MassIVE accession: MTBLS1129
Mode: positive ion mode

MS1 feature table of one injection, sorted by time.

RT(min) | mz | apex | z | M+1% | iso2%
10.60 | 860.611 | 1.1e4 | - | - | -
10.60 | 856.565 | 1.1e4 | - | - | -
10.60 | 399.977 | 9.5e3 | - | - | -
10.60 | 802.512 | 9.5e3 | - | - | -
10.60 | 775.042 | 9.1e3 | - | - | -
10.60 | 216.950 | 8.8e3 | - | - | -
10.60 | 868.533 | 8.4e3 | - | - | -
10.60 | 722.501 | 8.3e3 | - | - | -
10.60 | 781.061 | 8.1e3 | - | - | -
10.60 | 387.271 | 6.9e3 | - | - | -
10.60 | 774.034 | 6.1e3 | - | - | -
10.60 | 797.072 | 6.0e3 | - | - | -
10.61 | 362.238 | 3.9e4 | 1 | 22 | -
10.61 | 748.525 | 3.4e4 | - | - | -
10.61 | 392.777 | 3.3e4 | - | - | -
10.61 | 232.927 | 3.2e4 | - | - | -
10.61 | 773.610 | 2.8e4 | - | - | -
10.61 | 404.785 | 2.6e4 | 2 | 46 | -
10.61 | 343.286 | 2.6e4 | 2 | 43 | -
10.61 | 502.324 | 2.5e4 | - | - | -
10.61 | 339.221 | 2.4e4 | - | - | -
10.61 | 477.757 | 2.3e4 | - | - | -
10.61 | 463.741 | 2.1e4 | 2 | 68 | -
10.61 | 410.764 | 2.0e4 | 2 | 37 | -
10.61 | 838.624 | 2.0e4 | - | - | -
10.61 | 476.313 | 2.0e4 | 1 | 26 | -
10.61 | 380.267 | 1.8e4 | 2 | 43 | -
10.61 | 405.785 | 1.8e4 | 2 | 59 | -
10.61 | 601.517 | 1.8e4 | 1 | 36 | -
10.61 | 772.060 | 1.8e4 | - | - | -
10.61 | 364.257 | 1.6e4 | - | - | -
10.61 | 361.271 | 1.6e4 | - | - | -
10.61 | 689.556 | 1.6e4 | - | - | -
10.61 | 776.550 | 1.5e4 | - | - | -
10.61 | 507.360 | 1.5e4 | - | - | -
10.61 | 331.844 | 1.4e4 | - | - | -
10.61 | 594.482 | 1.4e4 | - | - | -
10.61 | 346.256 | 1.3e4 | - | - | -
10.61 | 391.270 | 1.3e4 | - | - | -
10.61 | 383.789 | 1.3e4 | 2 | 78 | -
10.61 | 785.064 | 1.3e4 | 1 | 61 | -
10.61 | 797.622 | 1.2e4 | - | - | -
10.61 | 385.278 | 1.2e4 | - | - | -
10.61 | 702.535 | 1.1e4 | - | - | -
10.61 | 293.177 | 1.1e4 | - | - | -
10.61 | 717.573 | 1.1e4 | - | - | -
10.61 | 450.732 | 1.1e4 | - | - | -
10.61 | 423.769 | 1.1e4 | - | - | -
10.61 | 426.797 | 1.0e4 | - | - | -
10.61 | 490.811 | 1.0e4 | - | - | -
10.61 | 473.736 | 1.0e4 | - | - | -
10.61 | 544.341 | 9.9e3 | - | - | -
10.61 | 362.759 | 9.8e3 | - | - | -
10.61 | 476.747 | 9.8e3 | - | - | -
10.61 | 701.538 | 9.1e3 | - | - | -
10.61 | 373.265 | 8.3e3 | - | - | -
10.61 | 820.610 | 8.2e3 | - | - | -
10.61 | 803.514 | 7.8e3 | - | - | -
10.61 | 625.513 | 7.8e3 | - | - | -
10.61 | 295.190 | 7.7e3 | - | - | -
10.61 | 360.845 | 7.3e3 | - | - | -
10.61 | 334.203 | 7.0e3 | - | - | -
10.61 | 719.427 | 6.9e3 | - | - | -
10.61 | 417.793 | 6.6e3 | - | - | -
10.61 | 344.297 | 6.2e3 | - | - | -
10.61 | 549.487 | 6.1e3 | - | - | -
10.61 | 345.208 | 5.9e3 | - | - | -
10.61 | 369.745 | 5.9e3 | - | - | -
10.61 | 382.751 | 5.8e3 | - | - | -
10.61 | 223.990 | 5.7e3 | - | - | -
10.61 | 327.209 | 4.5e3 | - | - | -
10.61 | 381.741 | 3.2e4 | 2 | 43 | -
10.61 | 577.517 | 2.3e4 | 1 | 41 | -
10.61 | 603.534 | 2.1e4 | 1 | 33 | -
10.61 | 575.500 | 1.8e4 | - | - | -
10.61 | 627.531 | 1.6e4 | 1 | 45 | -
10.61 | 394.747 | 1.6e4 | - | - | -
10.61 | 242.913 | 1.4e4 | - | - | -
10.61 | 143.980 | 1.2e4 | - | - | -
10.61 | 248.900 | 1.2e4 | - | - | -
10.61 | 347.817 | 1.2e4 | - | - | -
10.61 | 456.762 | 1.1e4 | 2 | 68 | -
10.61 | 731.603 | 1.1e4 | - | - | -
10.61 | 605.550 | 1.1e4 | - | - | -
10.61 | 379.759 | 1.0e4 | - | - | -
10.61 | 702.544 | 9.7e3 | - | - | -
10.61 | 407.258 | 8.8e3 | - | - | -
10.61 | 265.900 | 8.0e3 | - | - | -
10.61 | 523.211 | 7.4e3 | - | - | -
10.61 | 548.412 | 6.2e3 | - | - | -
10.61 | 437.785 | 6.1e3 | - | - | -
10.61 | 472.234 | 5.8e3 | - | - | -
10.62 | 247.891 | 2.3e4 | - | - | -
10.62 | 100.957 | 1.9e4 | - | - | -
10.62 | 603.529 | 1.8e4 | - | - | -
10.62 | 299.889 | 1.3e4 | - | - | -
10.62 | 288.920 | 1.2e4 | - | - | -
10.62 | 420.762 | 1.1e4 | - | - | -
10.62 | 335.163 | 9.3e3 | - | - | -
10.62 | 395.255 | 8.6e3 | 2 | 72 | -
10.62 | 393.742 | 8.4e3 | 2 | 74 | -
10.62 | 480.722 | 7.5e3 | - | - | -
10.62 | 421.778 | 6.2e3 | - | - | -
10.62 | 629.553 | 5.9e3 | - | - | -
10.62 | 165.987 | 3.3e4 | - | - | -
10.62 | 407.758 | 2.4e4 | - | - | -
10.62 | 163.990 | 2.3e4 | - | - | -
10.62 | 124.957 | 1.7e4 | - | - | -
10.62 | 167.986 | 9.1e3 | - | - | -
10.62 | 481.237 | 8.1e3 | - | - | -
10.63 | 943.399 | 3.1e4 | 1 | 38 | 65
10.63 | 969.412 | 1.4e4 | 1 | 43 | 80
10.63 | 126.970 | 1.2e4 | - | - | -
10.63 | 941.392 | 1.1e4 | - | - | -
10.63 | 303.883 | 1.0e4 | - | - | -
10.63 | 127.967 | 6.8e3 | - | - | -
10.63 | 108.962 | 6.3e3 | - | - | -
10.63 | 225.911 | 2.6e4 | - | - | -
10.63 | 174.954 | 2.5e4 | - | - | -
10.63 | 369.352 | 2.3e4 | - | - | -
10.63 | 115.963 | 1.6e4 | - | - | -
10.63 | 91.505 | 9.3e3 | - | - | -
10.63 | 197.916 | 8.8e3 | - | - | -
10.63 | 254.912 | 7.0e3 | - | - | -
10.63 | 149.082 | 6.9e3 | - | - | -
10.63 | 243.922 | 5.5e3 | - | - | -
10.63 | 117.959 | 5.5e3 | - | - | -
10.63 | 217.104 | 5.1e3 | - | - | -
10.63 | 213.889 | 4.8e3 | - | - | -
10.64 | 131.931 | 2.9e4 | - | - | -
10.64 | 241.884 | 2.6e4 | - | - | -
10.64 | 90.508 | 2.4e4 | - | - | -
10.64 | 247.167 | 2.0e4 | - | - | -
10.64 | 111.984 | 2.0e4 | - | - | -
10.64 | 133.927 | 1.3e4 | - | - | -
10.64 | 278.891 | 1.1e4 | - | - | -
10.64 | 165.113 | 9.4e3 | - | - | -
10.64 | 272.933 | 8.1e3 | - | - | -
10.64 | 156.986 | 7.7e3 | - | - | -
10.64 | 148.087 | 6.7e3 | - | - | -
10.64 | 201.975 | 5.5e3 | - | - | -
10.64 | 223.987 | 5.2e3 | - | - | -
10.64 | 266.935 | 4.9e3 | - | - | -
10.64 | 189.113 | 4.7e3 | - | - | -
10.64 | 296.861 | 4.3e3 | - | - | -
10.64 | 184.003 | 1.7e4 | - | - | -
10.64 | 125.082 | 1.2e4 | - | - | -
10.64 | 186.957 | 1.0e4 | - | - | -
10.64 | 163.098 | 9.5e3 | - | - | -
10.64 | 129.953 | 6.8e3 | - | - | -
10.64 | 101.951 | 5.4e3 | - | - | -
10.64 | 136.463 | 4.8e3 | - | - | -
10.64 | 245.914 | 4.7e3 | - | - | -
10.64 | 293.856 | 4.1e3 | - | - | -
10.65 | 258.887 | 1.4e4 | - | - | -
10.65 | 184.984 | 4.4e3 | - | - | -
10.66 | 68.994 | 1.1e4 | - | - | -
10.66 | 61.008 | 9.5e3 | - | - | -
10.66 | 279.092 | 8.2e3 | - | - | -
10.66 | 99.513 | 8.1e3 | - | - | -
10.66 | 149.956 | 7.9e3 | - | - | -
10.66 | 169.977 | 3.3e4 | - | - | -
10.66 | 118.065 | 1.4e4 | - | - | -
10.67 | 156.041 | 7.8e3 | - | - | -
10.67 | 81.522 | 2.8e4 | - | - | -
10.68 | 247.894 | 1.9e4 | - | - | -
10.68 | 189.962 | 5.3e3 | - | - | -
10.68 | 73.532 | 5.0e3 | - | - | -
10.68 | 219.899 | 3.2e4 | - | - | -
10.68 | 275.888 | 1.6e4 | - | - | -
10.68 | 123.040 | 1.6e4 | - | - | -
10.68 | 392.815 | 1.2e4 | - | - | -
10.68 | 89.941 | 4.9e3 | - | - | -
10.69 | 255.942 | 3.4e4 | - | - | -
10.70 | 112.957 | 2.5e4 | - | - | -
10.70 | 260.925 | 2.4e4 | - | - | -
10.70 | 82.014 | 7.3e3 | - | - | -
10.70 | 231.907 | 6.4e3 | - | - | -
10.70 | 297.875 | 9.2e3 | - | - | -
10.70 | 56.967 | 4.5e3 | - | - | -
10.71 | 167.013 | 2.3e4 | - | - | -
10.71 | 236.939 | 1.0e4 | - | - | -
10.71 | 176.971 | 8.6e3 | - | - | -
10.71 | 237.907 | 6.6e3 | - | - | -
10.71 | 273.955 | 6.5e3 | - | - | -
10.71 | 257.975 | 4.5e3 | - | - | -
10.71 | 325.869 | 4.4e3 | - | - | -
10.72 | 298.045 | 4.0e3 | - | - | -
10.72 | 226.955 | 3.9e3 | - | - | -
10.73 | 208.944 | 3.3e4 | - | - | -
10.73 | 244.946 | 5.1e3 | - | - | -
10.73 | 261.895 | 4.5e3 | - | - | -
10.74 | 171.993 | 1.6e4 | - | - | -
10.74 | 148.977 | 7.1e3 | - | - | -
10.75 | 168.024 | 3.9e3 | - | - | -
10.76 | 298.040 | 4.3e3 | - | - | -
10.78 | 302.926 | 7.7e3 | - | - | -
10.79 | 261.898 | 5.5e3 | - | - | -
10.81 | 247.894 | 6.3e3 | - | - | -
10.82 | 279.096 | 7.5e3 | - | - | -
